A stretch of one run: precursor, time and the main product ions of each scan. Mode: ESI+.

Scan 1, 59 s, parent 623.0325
strong (>30%): 623.0319 540.0032
medium (5-30%): 558.0140 477.9826 393.9609 475.9869 455.9806 415.9649 541.0063 331.9399 413.9684 351.9475
weak (<5%): 457.9780 395.9561 353.9395 289.9240

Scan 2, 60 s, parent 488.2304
strong (>30%): 189.0594
medium (5-30%): 357.1654 260.1051 225.0637 171.0834 86.0130 171.0450 190.0616 86.0500 102.0115 300.1051 143.0464 155.0486
weak (<5%): 127.0481 358.1673 261.1084 197.0667 70.0138 129.0636 143.0845

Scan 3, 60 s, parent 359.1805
strong (>30%): 189.0593 86.0132
medium (5-30%): 143.0829 86.0496 190.0622

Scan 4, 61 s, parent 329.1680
strong (>30%): 127.0483 149.0257 155.0479 173.0609 70.0137
medium (5-30%): 129.0643 104.9915 169.1024 86.0486 289.0578 166.0549 83.9967 174.0654 120.0416 272.1434 201.0589 200.0837 155.0847 128.0506 110.0297 72.0296 156.0498 197.0997 245.0683
weak (<5%): 84.0344 210.9438 175.0011 215.1159 231.0789 145.0620 116.0300

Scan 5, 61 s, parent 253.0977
strong (>30%): 120.0415
medium (5-30%): 166.0560 150.9344 121.0443 103.0110 134.9611 84.0343 195.0853 98.9318 132.9213 148.9364 210.9467
weak (<5%): 194.9725 152.9732 149.0282

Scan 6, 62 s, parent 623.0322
strong (>30%): 623.0320 540.0029
medium (5-30%): 477.9831 558.0143 393.9614 455.9802 475.9895 415.9648 413.9676 541.0059 351.9474 331.9394
weak (<5%): 559.0151 373.9524 457.9746 353.9437

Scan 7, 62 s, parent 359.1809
strong (>30%): 189.0590 86.0129
medium (5-30%): 143.0827 86.0493 190.0622

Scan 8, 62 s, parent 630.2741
strong (>30%): 444.2018 274.1213 501.2265
medium (5-30%): 331.1478 445.2042 171.0461 502.2285 155.0478 369.1659 256.1081 199.0815 426.1892 351.1535 159.0432 275.1237 313.1346 388.1714 630.2819 70.0136
weak (<5%): 446.2063 177.0576 268.1093 370.1618 355.1501 171.0816 242.0907 357.1637

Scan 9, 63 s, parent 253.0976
strong (>30%): 120.0414
medium (5-30%): 166.0546 150.9339 98.9314 116.9458 121.0438 131.0113 149.0246
weak (<5%): 195.0874 194.9706 210.9466 132.9223 103.0101

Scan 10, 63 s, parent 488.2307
strong (>30%): 189.0594
medium (5-30%): 171.0827 260.1059 225.0631 86.0135 357.1672 190.0614 102.0123 86.0497 155.0475 171.0466 187.0428 300.1053

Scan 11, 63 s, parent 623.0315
strong (>30%): 623.0327 540.0033
medium (5-30%): 558.0128 477.9839 393.9622 475.9889 455.9822 541.0073 413.9686 415.9637 331.9388 351.9457
weak (<5%): 353.9451

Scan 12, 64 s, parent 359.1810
strong (>30%): 189.0593 86.0132
medium (5-30%): 143.0831 86.0496 190.0628

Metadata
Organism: Paenibacillus peoriae
Mass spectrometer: impact HD
Sample: extract: water; medium: DSMZ medium 514; strain: DSM 8320; setting: growth temperature 28 C
Project: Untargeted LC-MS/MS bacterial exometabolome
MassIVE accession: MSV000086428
